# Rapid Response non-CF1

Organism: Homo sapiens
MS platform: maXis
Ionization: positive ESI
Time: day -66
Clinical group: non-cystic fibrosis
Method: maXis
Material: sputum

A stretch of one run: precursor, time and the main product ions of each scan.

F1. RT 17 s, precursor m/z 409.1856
409.1851 = 100, 180.9030 = 17, 112.8936 = 14, 96.9190 = 12, 196.8796 = 12, 350.2014 = 11, 164.9296 = 11, 349.1771 = 10, 238.8660 = 8, 244.8634 = 7, 196.0996 = 7, 116.8883 = 7, 175.0745 = 7, 291.0577 = 7

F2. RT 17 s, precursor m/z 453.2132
453.2125 = 100, 96.9203 = 10, 244.8718 = 9, 164.9313 = 6, 180.9041 = 6, 186.9129 = 5, 207.9745 = 4, 326.8167 = 4, 212.8381 = 4, 112.8945 = 4, 191.0361 = 4, 130.0813 = 4, 218.8622 = 4, 222.9142 = 4

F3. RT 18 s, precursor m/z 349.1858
349.1855 = 100, 186.9097 = 11, 106.0651 = 9, 114.0378 = 9, 112.8934 = 9, 160.0422 = 8, 162.0465 = 7, 137.0674 = 7, 192.0458 = 7, 96.9203 = 6, 109.0725 = 5, 331.7622 = 5, 180.9082 = 5, 87.0257 = 5

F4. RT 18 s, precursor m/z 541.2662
541.2643 = 100, 112.8941 = 21, 180.9038 = 14, 114.8934 = 13, 135.0006 = 9, 260.8464 = 8, 481.2647 = 8, 80.9455 = 8, 244.8688 = 7, 96.9205 = 7, 196.8738 = 7, 262.8438 = 7, 305.1346 = 7, 276.8151 = 6

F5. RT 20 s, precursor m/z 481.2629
481.2618 = 100, 196.8765 = 27, 207.9716 = 14, 164.9249 = 12, 114.8918 = 12, 185.9597 = 12, 180.9056 = 11, 135.0011 = 10, 187.9542 = 10, 276.8179 = 10, 244.8754 = 9, 386.9364 = 9, 436.2027 = 8, 221.0623 = 8

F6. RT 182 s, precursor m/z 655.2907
260.0863 = 100, 136.0752 = 25, 378.1283 = 22, 345.1766 = 19, 373.1700 = 17, 283.1309 = 13, 518.2246 = 12, 491.2134 = 10, 148.0780 = 10, 378.2369 = 10, 382.1371 = 10, 253.1243 = 9, 397.2561 = 9, 327.1779 = 9

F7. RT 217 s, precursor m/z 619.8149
133.0591 = 100, 102.0510 = 26, 528.2728 = 23, 457.2462 = 22, 351.1570 = 21, 173.1263 = 21, 111.0490 = 18, 310.2168 = 16, 180.1044 = 15, 415.1640 = 15, 86.0950 = 15, 245.0746 = 15, 556.7884 = 15, 87.0531 = 14

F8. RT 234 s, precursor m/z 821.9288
424.1640 = 100, 272.1705 = 62, 425.1657 = 22, 129.0995 = 19, 231.0960 = 15, 819.4753 = 13, 276.0971 = 13, 235.2050 = 13, 718.6960 = 12, 234.1483 = 11, 333.1597 = 11, 201.1259 = 11, 818.3130 = 10, 638.8503 = 10

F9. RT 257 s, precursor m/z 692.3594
201.0844 = 100, 215.1355 = 76, 173.0937 = 56, 202.0913 = 30, 234.1046 = 28, 257.1219 = 28, 374.2089 = 24, 470.2375 = 24, 424.2289 = 24, 428.2125 = 23, 583.9560 = 22, 187.1440 = 21, 147.0776 = 21, 169.1309 = 21

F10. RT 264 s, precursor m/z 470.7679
254.1596 = 100, 116.0696 = 85, 237.1349 = 81, 419.2415 = 65, 373.2348 = 64, 201.1295 = 57, 225.1215 = 56, 312.1557 = 53, 197.1284 = 53, 379.2312 = 50, 454.2743 = 48, 195.1094 = 48, 155.1170 = 43, 384.1988 = 43

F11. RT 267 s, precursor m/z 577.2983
472.2388 = 100, 262.1050 = 69, 373.1523 = 67, 316.1313 = 54, 458.2359 = 44, 147.0764 = 32, 169.1306 = 32, 486.2380 = 27, 245.0749 = 26, 487.2369 = 26, 473.2434 = 25, 294.1835 = 25, 211.1423 = 24, 345.1524 = 23

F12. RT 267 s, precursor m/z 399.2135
231.1113 = 100, 316.1305 = 59, 116.0698 = 56, 288.1380 = 43, 120.0796 = 41, 358.1911 = 39, 373.1498 = 36, 186.0886 = 32, 197.1279 = 26, 261.1022 = 23, 384.1672 = 23, 374.1509 = 22, 169.1341 = 21, 241.0145 = 21

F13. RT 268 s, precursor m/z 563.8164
312.1534 = 100, 397.2419 = 72, 302.1667 = 63, 351.7028 = 63, 373.2481 = 56, 225.1222 = 48, 352.2021 = 48, 384.1956 = 42, 425.2382 = 41, 379.2310 = 38, 145.0291 = 33, 344.1961 = 33, 538.8298 = 33, 294.1430 = 31

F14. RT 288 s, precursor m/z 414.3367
414.3360 = 100, 124.9983 = 9, 137.1389 = 9, 353.2089 = 7, 136.0794 = 7, 107.0448 = 7, 125.1184 = 7, 258.1558 = 7, 241.1071 = 7, 315.0779 = 6, 256.2144 = 6, 203.0634 = 6, 142.9325 = 6, 254.9971 = 6

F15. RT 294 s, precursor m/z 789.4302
229.1538 = 100, 373.1536 = 29, 458.2380 = 22, 486.2336 = 17, 682.3545 = 16, 459.2309 = 11, 229.1892 = 11, 669.3696 = 11, 786.4398 = 10, 683.3447 = 9, 455.2413 = 9, 555.2729 = 9, 147.0783 = 9, 641.3492 = 8

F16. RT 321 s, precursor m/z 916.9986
177.0522 = 100, 482.7823 = 93, 328.1606 = 86, 427.1740 = 86, 306.1410 = 85, 825.9184 = 82, 661.0109 = 80, 744.8126 = 80, 781.9152 = 80, 212.1134 = 77, 695.9533 = 75, 701.9707 = 75, 875.4614 = 75, 296.2265 = 73

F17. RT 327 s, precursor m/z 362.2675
307.2711 = 100, 240.2302 = 99, 262.2123 = 42, 126.0513 = 24, 241.2363 = 5, 148.0876 = 5, 355.2573 = 4, 122.0618 = 4, 183.1732 = 4, 228.7948 = 4, 308.3111 = 4, 150.0048 = 4, 102.0569 = 4, 202.7629 = 4

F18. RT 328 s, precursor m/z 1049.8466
365.2759 = 100, 707.5653 = 47, 708.5631 = 35, 366.2793 = 28, 709.5639 = 17, 355.1496 = 8, 187.1040 = 7, 459.2277 = 7, 301.3075 = 7, 865.1204 = 7, 215.1111 = 7, 274.1412 = 7, 313.7764 = 7, 652.3036 = 6

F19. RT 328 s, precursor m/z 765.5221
365.2743 = 100, 366.2781 = 15, 262.2157 = 11, 307.2683 = 10, 136.0744 = 9, 707.5648 = 9, 129.1019 = 9, 399.2522 = 8, 367.2818 = 7, 723.5334 = 7, 727.3961 = 7, 423.2411 = 7, 392.2475 = 6, 130.0645 = 6

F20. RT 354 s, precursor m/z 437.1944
437.1924 = 100, 82.9409 = 15, 109.0992 = 15, 200.1395 = 15, 164.9281 = 13, 185.1306 = 13, 166.9665 = 12, 202.1045 = 11, 210.0169 = 11, 134.9965 = 11, 239.9112 = 11, 273.0768 = 11, 314.1650 = 11, 357.1729 = 10

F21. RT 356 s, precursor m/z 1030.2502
215.1369 = 100, 216.1422 = 12, 122.9554 = 10, 886.4653 = 10, 86.0928 = 9, 437.1953 = 9, 710.2005 = 9, 195.1261 = 8, 413.3557 = 8, 631.1367 = 8, 760.9795 = 8, 366.1450 = 8, 197.1919 = 8, 345.1486 = 8

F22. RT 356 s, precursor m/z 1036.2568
215.1380 = 100, 134.9987 = 17, 216.1445 = 17, 217.1429 = 12, 750.9994 = 12, 203.1343 = 11, 543.2507 = 10, 505.0825 = 10, 499.3226 = 10, 560.2276 = 10, 89.9424 = 10, 794.6458 = 10, 191.0518 = 9, 215.0593 = 9

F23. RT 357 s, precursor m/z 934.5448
215.1387 = 100, 217.1515 = 23, 216.1407 = 21, 46.0611 = 15, 819.0145 = 14, 901.7466 = 14, 215.8967 = 14, 755.8933 = 14, 292.1085 = 13, 203.0690 = 13, 366.1431 = 12, 165.1297 = 12, 249.1992 = 12, 700.9333 = 12

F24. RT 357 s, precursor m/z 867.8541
215.1373 = 100, 453.1808 = 49, 437.1956 = 47, 279.7823 = 18, 80.9451 = 16, 194.1054 = 16, 353.1192 = 16, 743.3701 = 16, 201.1220 = 15, 454.1909 = 15, 705.4350 = 15, 603.5372 = 15, 563.8513 = 14, 611.2695 = 14

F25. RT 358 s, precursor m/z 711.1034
215.1379 = 100, 217.1457 = 14, 693.4019 = 14, 86.0992 = 13, 147.1243 = 13, 438.2433 = 12, 425.1386 = 12, 242.1795 = 12, 438.1975 = 12, 99.0492 = 11, 540.2570 = 11, 548.8992 = 11, 184.0744 = 10, 212.0990 = 10

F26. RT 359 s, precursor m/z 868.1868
215.1376 = 100, 437.1981 = 31, 453.1886 = 26, 135.0010 = 20, 438.1979 = 18, 216.1419 = 16, 279.1576 = 14, 86.0969 = 13, 619.1387 = 12, 523.1194 = 12, 295.1772 = 12, 409.1833 = 12, 373.2119 = 11, 455.1881 = 11

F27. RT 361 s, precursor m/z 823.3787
437.1914 = 100, 438.1953 = 16, 409.1770 = 15, 169.1336 = 7, 439.2020 = 6, 490.2826 = 6, 104.1077 = 5, 409.2305 = 5, 417.2122 = 5, 136.0725 = 5, 393.2966 = 5, 450.1540 = 5, 372.0781 = 5, 462.7715 = 5

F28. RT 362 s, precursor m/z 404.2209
175.0158 = 100, 331.1270 = 64, 275.0664 = 42, 332.1322 = 18, 333.1388 = 17, 193.0214 = 17, 387.1951 = 15, 231.0772 = 15, 176.0129 = 15, 313.2142 = 14, 366.1737 = 14, 148.0831 = 14, 207.0057 = 13, 226.1122 = 13

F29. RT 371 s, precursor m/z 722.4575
437.1938 = 100, 438.1947 = 44, 104.1056 = 16, 437.2738 = 13, 184.0720 = 11, 431.2797 = 8, 327.1927 = 8, 163.8039 = 8, 290.1880 = 8, 159.1235 = 7, 590.2076 = 7, 120.0607 = 7, 185.0747 = 7, 120.0781 = 7

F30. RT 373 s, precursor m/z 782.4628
516.3054 = 100, 457.2318 = 49, 517.3091 = 41, 146.9791 = 23, 370.2940 = 21, 136.0744 = 20, 184.0725 = 19, 268.2636 = 14, 437.1945 = 13, 186.1379 = 12, 200.1449 = 12, 518.3126 = 12, 102.0752 = 11, 458.2322 = 11

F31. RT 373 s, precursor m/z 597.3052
311.1263 = 100, 123.1141 = 21, 337.2733 = 19, 197.9350 = 15, 335.7335 = 13, 142.9350 = 12, 185.1142 = 12, 312.1274 = 12, 184.0663 = 12, 149.1323 = 12, 181.1196 = 11, 215.1117 = 11, 315.1273 = 11, 136.9178 = 10

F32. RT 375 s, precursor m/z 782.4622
516.3052 = 100, 457.2329 = 39, 517.3082 = 35, 184.0726 = 32, 370.3003 = 27, 458.2279 = 22, 146.9810 = 22, 185.0844 = 13, 518.3123 = 10, 415.1600 = 9, 478.3199 = 8, 102.0531 = 8, 354.8583 = 8, 393.2925 = 8

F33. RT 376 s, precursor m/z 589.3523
289.1443 = 100, 120.9535 = 85, 291.1435 = 25, 290.1458 = 22, 286.1926 = 13, 341.1410 = 10, 280.2679 = 9, 109.1010 = 9, 285.1875 = 9, 122.9509 = 9, 227.1355 = 9, 190.9445 = 8, 397.2286 = 8, 173.0676 = 8

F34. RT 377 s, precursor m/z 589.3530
289.1455 = 100, 120.9555 = 64, 290.1467 = 19, 291.1371 = 17, 154.9337 = 14, 121.9613 = 13, 223.7717 = 13, 86.0932 = 12, 105.0652 = 12, 341.1295 = 12, 84.0816 = 11, 50.0499 = 11, 136.9248 = 11, 461.1222 = 11

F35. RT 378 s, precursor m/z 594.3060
311.1258 = 100, 312.1416 = 20, 142.9380 = 15, 337.2721 = 14, 312.1208 = 12, 311.1908 = 9, 178.1247 = 8, 171.0052 = 8, 257.1538 = 8, 159.8566 = 8, 66.0631 = 7, 338.2766 = 7, 314.1787 = 7, 485.2881 = 7

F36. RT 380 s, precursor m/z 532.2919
119.0845 = 100, 135.0801 = 34, 118.0846 = 25, 437.1955 = 20, 116.0683 = 16, 147.0687 = 15, 125.0561 = 15, 47.0431 = 14, 105.1039 = 14, 159.1135 = 13, 85.9457 = 13, 301.2771 = 12, 156.1286 = 12, 177.0892 = 11

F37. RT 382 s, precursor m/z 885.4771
119.0836 = 100, 415.2126 = 45, 120.0847 = 35, 135.0785 = 31, 453.2606 = 24, 416.2215 = 18, 281.1424 = 18, 257.1856 = 17, 265.1621 = 17, 323.1849 = 15, 415.2627 = 15, 527.3102 = 15, 111.0427 = 14, 186.0945 = 14

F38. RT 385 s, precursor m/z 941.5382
453.2619 = 100, 471.2771 = 40, 323.1609 = 27, 542.3269 = 27, 226.1353 = 20, 524.2773 = 17, 295.1804 = 17, 435.2708 = 15, 472.2699 = 15, 324.1659 = 14, 283.1740 = 13, 454.2674 = 13, 173.0942 = 11, 342.1791 = 11

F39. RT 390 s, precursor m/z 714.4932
282.2790 = 100, 283.2806 = 26, 300.2885 = 17, 252.2647 = 8, 437.1913 = 7, 284.2853 = 6, 264.2731 = 6, 301.2949 = 5, 121.0968 = 3, 184.0707 = 3, 91.0524 = 2, 146.9772 = 2, 248.8699 = 2, 140.9573 = 2

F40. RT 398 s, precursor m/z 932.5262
518.3225 = 100, 519.3248 = 23, 459.2485 = 13, 520.3267 = 5, 460.2483 = 3, 146.9814 = 2, 496.3307 = 2

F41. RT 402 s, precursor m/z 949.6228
496.3398 = 100, 497.3407 = 43, 184.0726 = 27, 498.3453 = 13, 518.3224 = 12, 104.1064 = 9, 498.2527 = 6, 478.3307 = 5, 437.2117 = 5, 436.2781 = 5, 476.2702 = 5, 499.2566 = 4, 454.2978 = 4, 313.2745 = 4

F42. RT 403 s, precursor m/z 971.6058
518.3221 = 100, 519.3248 = 32, 459.2481 = 22, 496.3414 = 14, 520.3281 = 10, 104.1056 = 7, 421.3379 = 7, 318.7654 = 6, 459.2870 = 5, 433.2202 = 5, 184.0757 = 5, 739.4568 = 5, 793.0884 = 5, 403.4254 = 4

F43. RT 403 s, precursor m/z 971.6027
518.3214 = 100, 104.1051 = 27, 519.3252 = 24, 496.3368 = 15, 460.2722 = 9, 459.2607 = 9, 289.0956 = 7, 185.1738 = 7, 518.3974 = 7, 228.1314 = 6, 517.7163 = 6, 229.1534 = 6, 313.2671 = 6, 218.1458 = 6

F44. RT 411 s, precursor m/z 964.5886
480.3090 = 100, 313.2741 = 66, 339.2893 = 41, 462.2973 = 25, 481.3147 = 24, 340.2924 = 18, 449.2664 = 12, 467.2782 = 8, 463.2974 = 6, 482.3168 = 6, 155.0107 = 6, 522.3494 = 5, 393.2411 = 5, 308.2938 = 5

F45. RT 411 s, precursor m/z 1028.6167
544.3364 = 100, 545.3405 = 50, 518.3234 = 31, 519.3156 = 19, 86.0933 = 14, 485.2607 = 13, 546.3506 = 13, 496.3385 = 12, 313.2689 = 12, 937.4932 = 10, 497.3369 = 10, 522.3612 = 10, 184.0706 = 9, 510.3758 = 9

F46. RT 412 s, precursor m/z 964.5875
480.3098 = 100, 481.3119 = 37, 339.2888 = 35, 313.2724 = 26, 482.3610 = 24, 462.2975 = 23, 340.2920 = 13, 419.2587 = 7, 482.3140 = 6, 467.2680 = 5, 463.3004 = 5, 482.4172 = 5, 449.2667 = 5, 198.0533 = 4

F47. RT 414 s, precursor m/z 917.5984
482.3587 = 100, 438.2980 = 60, 480.3104 = 56, 339.2905 = 48, 544.3347 = 23, 481.3109 = 23, 483.3656 = 22, 462.2929 = 17, 481.3433 = 16, 104.1055 = 14, 496.3386 = 12, 266.2806 = 11, 439.2979 = 11, 284.2913 = 10

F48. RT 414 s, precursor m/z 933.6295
496.3393 = 100, 497.3456 = 17, 104.1059 = 17, 545.3419 = 13, 498.3463 = 12, 184.0786 = 11, 522.3537 = 10, 518.3215 = 8, 544.3417 = 8, 105.1081 = 7, 398.2320 = 7, 546.3324 = 7, 738.9979 = 7, 284.1955 = 6

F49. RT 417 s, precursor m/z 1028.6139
522.3544 = 100, 544.3381 = 62, 545.3423 = 21, 523.3559 = 15, 184.0730 = 13, 518.3210 = 13, 510.3514 = 10, 104.1072 = 10, 480.3431 = 9, 555.2652 = 9, 756.5428 = 9, 485.2650 = 8, 258.1082 = 8, 313.2743 = 8

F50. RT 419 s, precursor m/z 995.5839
339.2902 = 100, 313.2729 = 97, 482.3564 = 40, 467.2732 = 25, 510.3521 = 22, 480.3404 = 22, 340.2930 = 21, 475.2815 = 21, 483.3667 = 20, 487.2263 = 16, 494.2997 = 14, 555.2700 = 13, 481.3404 = 13, 493.2865 = 11

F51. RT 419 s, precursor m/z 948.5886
438.2978 = 100, 439.3047 = 17, 510.3602 = 11, 522.3708 = 9, 397.2645 = 8, 420.2861 = 8, 440.3051 = 8, 104.1077 = 7, 247.1325 = 7, 533.2773 = 7, 363.3111 = 7, 843.4170 = 7, 127.1276 = 6, 339.2924 = 6

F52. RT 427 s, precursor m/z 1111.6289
341.3056 = 100, 339.2891 = 81, 583.3255 = 55, 493.2890 = 44, 510.3568 = 43, 342.3071 = 30, 584.3303 = 27, 475.2809 = 27, 511.3037 = 25, 494.2953 = 23, 509.3800 = 20, 508.3733 = 17, 326.1834 = 16, 429.3239 = 16

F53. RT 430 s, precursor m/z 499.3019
327.2900 = 100, 184.0729 = 36, 328.2943 = 26, 98.9807 = 13, 329.2959 = 11, 124.9962 = 10, 324.4013 = 9, 274.2342 = 8, 89.0566 = 8, 364.2174 = 8, 98.1038 = 7, 167.9774 = 7, 95.0832 = 7, 186.0865 = 7

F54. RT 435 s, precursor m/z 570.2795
483.2458 = 100, 465.2348 = 47, 466.2368 = 46, 484.2425 = 20, 477.2297 = 18, 161.0679 = 16, 146.9893 = 16, 183.1479 = 14, 264.2730 = 14, 307.1681 = 14, 133.0872 = 13, 466.4695 = 13, 124.9378 = 13, 306.1934 = 12

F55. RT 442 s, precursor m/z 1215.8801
734.5704 = 100, 735.5746 = 51, 736.5669 = 22, 184.0727 = 13, 732.5468 = 12, 734.6673 = 11, 735.7002 = 11, 737.5755 = 10, 733.5551 = 9, 497.3432 = 8, 449.3529 = 7, 673.0499 = 7, 187.1482 = 7, 658.6161 = 7

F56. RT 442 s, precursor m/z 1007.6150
526.2906 = 100, 482.3268 = 67, 524.3726 = 61, 527.2910 = 35, 504.3074 = 27, 483.3232 = 18, 464.3104 = 14, 341.3051 = 14, 757.5722 = 14, 525.3745 = 13, 483.2453 = 12, 881.4910 = 12, 433.3051 = 11, 684.1521 = 10

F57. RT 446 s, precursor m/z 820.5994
184.0732 = 100, 117.0911 = 20, 546.3508 = 16, 177.1107 = 15, 133.0833 = 14, 449.3576 = 10, 186.0781 = 10, 111.1154 = 10, 127.0583 = 10, 620.2776 = 9, 763.8947 = 9, 132.0677 = 9, 185.0732 = 9, 577.5139 = 9

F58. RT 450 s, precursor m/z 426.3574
324.3260 = 100, 325.3270 = 32, 112.9993 = 15, 144.0965 = 12, 313.2762 = 9, 326.3311 = 8, 314.2774 = 7, 169.0258 = 7, 85.0254 = 7, 426.3613 = 7, 109.0948 = 7, 187.0394 = 7, 239.1479 = 7, 173.9657 = 6

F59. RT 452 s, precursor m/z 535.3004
195.0030 = 100, 535.3041 = 56, 341.3041 = 52, 176.9906 = 43, 443.2518 = 16, 461.2624 = 13, 342.3058 = 12, 269.0418 = 12, 196.0038 = 11, 285.2819 = 9, 517.2873 = 9, 163.1635 = 6, 177.9966 = 6, 381.2910 = 6

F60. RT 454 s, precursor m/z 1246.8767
734.5692 = 100, 735.5695 = 76, 184.0733 = 38, 736.5715 = 16, 737.5758 = 11, 734.7245 = 8, 732.6060 = 5, 401.0370 = 5, 733.5592 = 5, 735.6818 = 5, 93.0838 = 5, 734.2014 = 5, 442.7616 = 5, 184.0286 = 5

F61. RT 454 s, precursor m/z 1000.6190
535.2980 = 100, 488.3107 = 64, 489.3153 = 27, 536.3052 = 26, 341.3038 = 17, 541.8337 = 9, 244.1230 = 9, 445.2640 = 9, 484.4216 = 8, 184.0771 = 8, 342.3181 = 8, 427.2849 = 8, 229.2435 = 8, 490.3680 = 7

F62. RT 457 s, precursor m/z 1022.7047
341.3057 = 100, 510.3879 = 32, 495.3080 = 26, 342.3087 = 23, 477.2973 = 19, 508.3774 = 13, 511.3996 = 13, 478.3053 = 11, 557.2881 = 11, 421.2699 = 8, 513.3132 = 7, 509.3756 = 7, 496.3211 = 6, 536.2914 = 6

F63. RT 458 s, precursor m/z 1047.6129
535.3028 = 100, 536.3019 = 32, 532.3784 = 17, 530.3560 = 15, 508.3761 = 9, 742.5256 = 8, 756.5535 = 8, 535.3852 = 7, 329.9603 = 7, 471.2919 = 7, 531.3310 = 7, 247.1233 = 6, 534.3816 = 6, 104.1017 = 6

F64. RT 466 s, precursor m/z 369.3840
324.3268 = 100, 309.2731 = 30, 325.3266 = 27, 369.3831 = 17, 310.2847 = 8, 94.0531 = 8, 167.1078 = 7, 110.0647 = 6, 119.0847 = 6, 159.0059 = 6, 128.1091 = 6, 133.0335 = 6, 137.0948 = 5, 183.1130 = 5

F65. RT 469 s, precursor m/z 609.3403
609.3409 = 100, 282.2485 = 9, 437.1970 = 7, 132.0997 = 6, 467.5177 = 6, 96.0882 = 6, 104.1057 = 6, 101.0775 = 6, 132.9830 = 6, 191.1013 = 5, 297.2368 = 5, 281.1241 = 5, 134.9133 = 5, 85.1019 = 5

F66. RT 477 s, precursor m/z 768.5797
184.0716 = 100, 195.0008 = 16, 185.0775 = 11, 768.5891 = 10, 577.5240 = 10, 625.5356 = 9, 99.1125 = 8, 146.9808 = 8, 184.1418 = 8, 629.5742 = 8, 186.1000 = 8, 511.7607 = 7, 709.5147 = 7, 250.1415 = 7

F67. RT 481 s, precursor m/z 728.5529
184.0732 = 100, 362.2717 = 15, 390.2726 = 15, 392.2982 = 15, 337.2778 = 15, 185.0728 = 13, 361.2770 = 13, 340.2928 = 13, 584.4998 = 12, 377.2651 = 12, 125.0029 = 12, 204.1756 = 10, 260.1689 = 10, 83.0495 = 10

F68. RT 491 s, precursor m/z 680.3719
140.0667 = 100, 184.0714 = 37, 678.4927 = 18, 677.4840 = 17, 141.0696 = 16, 349.1780 = 11, 373.2904 = 10, 144.0707 = 10, 96.0764 = 10, 58.0205 = 10, 101.9808 = 10, 185.0735 = 10, 136.0701 = 9, 555.2415 = 9

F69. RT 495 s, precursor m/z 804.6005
184.0723 = 100, 146.9803 = 17, 185.0743 = 13, 177.1095 = 11, 749.5070 = 10, 621.4979 = 10, 625.5175 = 10, 606.4090 = 8, 746.4661 = 8, 747.4984 = 7, 757.5341 = 7, 626.5090 = 7, 203.1258 = 7, 109.0990 = 7

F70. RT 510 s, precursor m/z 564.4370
104.1041 = 100, 184.0713 = 78, 564.4333 = 63, 282.2795 = 48, 368.3524 = 21, 124.9979 = 21, 223.2073 = 21, 210.1840 = 20, 562.4189 = 20, 361.1927 = 19, 247.2399 = 19, 184.1015 = 18, 240.0953 = 18, 489.3213 = 18

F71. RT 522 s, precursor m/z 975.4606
637.3024 = 100, 638.3087 = 85, 659.2844 = 79, 335.2193 = 68, 336.2207 = 55, 660.2939 = 49, 654.3312 = 41, 337.1083 = 28, 655.3366 = 23, 639.3062 = 15, 648.6353 = 12, 630.6137 = 12, 661.2952 = 12, 338.2461 = 11

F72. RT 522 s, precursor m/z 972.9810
637.3071 = 100, 659.2893 = 77, 335.2196 = 65, 638.3098 = 49, 654.3318 = 23, 337.1086 = 22, 336.2181 = 21, 337.2214 = 14, 630.6140 = 14, 661.2962 = 12, 637.3884 = 12, 639.3086 = 12, 184.0745 = 11, 660.2891 = 10

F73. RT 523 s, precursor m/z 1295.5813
659.2865 = 100, 660.2847 = 62, 638.3005 = 55, 637.3053 = 28, 661.2839 = 25, 680.6432 = 21, 639.3149 = 20, 655.3389 = 19, 663.4250 = 15, 704.5007 = 13, 437.2157 = 13, 700.3124 = 13, 805.5364 = 12, 563.5019 = 12

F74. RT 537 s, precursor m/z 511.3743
248.1269 = 100, 266.1388 = 43, 202.1216 = 35, 175.1120 = 27, 220.1333 = 23, 249.1292 = 21, 230.1206 = 19, 221.1142 = 17, 119.0460 = 17, 193.1196 = 16, 239.2346 = 15, 267.1428 = 15, 304.1912 = 14, 176.1148 = 11

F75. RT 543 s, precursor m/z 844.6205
184.0723 = 100, 787.5428 = 30, 786.5447 = 28, 844.6146 = 28, 661.6172 = 24, 785.5424 = 24, 728.5240 = 18, 787.5591 = 18, 756.5378 = 18, 131.0849 = 16, 82.0687 = 16, 86.0977 = 16, 185.0706 = 16, 195.0068 = 15

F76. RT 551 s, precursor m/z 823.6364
184.0728 = 100, 185.0757 = 33, 283.9977 = 17, 146.9816 = 16, 756.5496 = 15, 757.5623 = 13, 695.4822 = 13, 177.1609 = 12, 821.6285 = 12, 186.0758 = 11, 162.9530 = 11, 109.1032 = 10, 87.0978 = 10, 820.6309 = 10

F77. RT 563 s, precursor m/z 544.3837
225.0758 = 100, 179.0693 = 35, 207.0658 = 32, 161.0578 = 19, 208.0668 = 16, 370.2612 = 15, 180.0727 = 15, 226.0736 = 15, 95.0079 = 13, 311.3037 = 13, 167.0693 = 12, 192.9553 = 12, 133.0625 = 12, 282.2854 = 12

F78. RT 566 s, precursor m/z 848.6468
184.0731 = 100, 661.6092 = 29, 782.5674 = 24, 185.0723 = 19, 578.2355 = 15, 146.9796 = 14, 552.5096 = 12, 284.0062 = 11, 309.2308 = 11, 269.0286 = 11, 846.6251 = 11, 268.0042 = 11, 85.9569 = 10, 371.3732 = 10

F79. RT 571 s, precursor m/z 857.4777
305.9785 = 100, 184.0735 = 81, 306.9832 = 29, 854.4559 = 28, 578.5275 = 16, 357.2933 = 16, 135.1190 = 15, 185.0719 = 15, 125.0007 = 15, 270.9950 = 14, 265.9854 = 14, 679.4452 = 13, 855.4889 = 13, 186.0786 = 13

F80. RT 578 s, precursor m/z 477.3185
477.3189 = 100, 365.1922 = 34, 153.0543 = 31, 154.0562 = 15, 81.0686 = 12, 253.0698 = 12, 111.1181 = 12, 193.0471 = 12, 305.1756 = 9, 418.3554 = 9, 154.0368 = 9, 311.2995 = 9, 427.4038 = 8, 171.0623 = 8

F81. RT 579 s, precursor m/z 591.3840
591.3859 = 100, 479.2588 = 25, 310.3104 = 14, 95.0775 = 10, 120.1021 = 9, 462.2680 = 9, 195.1093 = 8, 102.0631 = 7, 189.9706 = 7, 339.2501 = 7, 366.1506 = 7, 480.2710 = 7, 271.2466 = 7, 461.3568 = 7

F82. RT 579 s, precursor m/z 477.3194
477.3180 = 100, 365.1953 = 41, 153.0554 = 24, 253.0733 = 15, 123.1188 = 13, 180.8338 = 12, 363.1109 = 11, 73.8962 = 10, 459.3319 = 10, 88.8786 = 10, 153.0819 = 10, 193.0465 = 10, 155.0627 = 10, 202.0792 = 10

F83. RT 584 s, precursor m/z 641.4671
509.1847 = 100, 279.1161 = 96, 335.1791 = 72, 621.3099 = 72, 565.2486 = 68, 453.1232 = 63, 271.2050 = 58, 510.1876 = 57, 622.3139 = 51, 223.0509 = 49, 280.1157 = 43, 477.3209 = 43, 623.3173 = 38, 278.1359 = 34

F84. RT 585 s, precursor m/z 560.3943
560.3888 = 100, 254.1380 = 29, 388.2484 = 22, 558.3694 = 19, 448.2634 = 18, 207.0947 = 14, 500.3626 = 13, 241.1199 = 13, 304.1588 = 13, 310.3365 = 12, 208.1344 = 12, 229.1085 = 12, 151.0736 = 12, 197.0809 = 12

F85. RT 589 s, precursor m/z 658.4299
658.4282 = 100, 292.1537 = 47, 274.1418 = 23, 246.1492 = 17, 598.4073 = 17, 599.4079 = 16, 228.1346 = 14, 177.0909 = 14, 486.2780 = 13, 546.3036 = 13, 219.1416 = 13, 310.1684 = 12, 311.1670 = 11, 487.3007 = 10

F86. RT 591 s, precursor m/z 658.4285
658.4277 = 100, 292.1544 = 28, 246.1470 = 27, 293.1530 = 23, 310.1683 = 18, 274.1369 = 17, 177.0896 = 12, 493.3005 = 11, 598.4085 = 11, 230.1512 = 11, 294.1643 = 11, 599.4469 = 11, 191.0685 = 10, 215.1587 = 10

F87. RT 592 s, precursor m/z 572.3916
572.3917 = 100, 266.1381 = 36, 248.1258 = 36, 460.2711 = 35, 202.1230 = 26, 400.2510 = 24, 512.3699 = 22, 513.3691 = 19, 401.2435 = 13, 288.1195 = 11, 267.1451 = 10, 220.1301 = 10, 461.2696 = 10, 317.1740 = 9

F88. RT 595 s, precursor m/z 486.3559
486.3547 = 100, 374.2307 = 36, 262.1089 = 16, 375.2366 = 15, 317.8082 = 11, 205.1112 = 9, 484.4703 = 9, 181.0904 = 9, 383.8497 = 9, 135.9567 = 9, 177.1080 = 9, 263.0982 = 9, 410.3748 = 9, 150.0980 = 9

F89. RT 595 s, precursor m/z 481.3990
222.1130 = 100, 194.1170 = 94, 176.1073 = 82, 148.1105 = 47, 204.1032 = 45, 134.1012 = 37, 195.1179 = 33, 167.1047 = 29, 166.1227 = 24, 121.1000 = 23, 223.1155 = 22, 177.1085 = 20, 149.1059 = 17, 240.1298 = 17

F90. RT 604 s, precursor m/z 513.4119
513.4128 = 100, 257.2596 = 8, 336.8096 = 8, 409.7955 = 8, 356.7790 = 7, 385.3431 = 7, 209.1279 = 6, 445.7498 = 6, 459.0510 = 6, 363.0428 = 6, 337.7990 = 6, 366.1933 = 6, 163.1232 = 6, 199.1483 = 6

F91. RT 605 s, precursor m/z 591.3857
591.3891 = 100, 310.3099 = 64, 327.3367 = 45, 479.2641 = 44, 481.2897 = 41, 213.0747 = 38, 588.5548 = 33, 405.1849 = 26, 348.2398 = 21, 119.0742 = 18, 545.0275 = 18, 153.0544 = 18, 211.0584 = 17, 185.1497 = 17
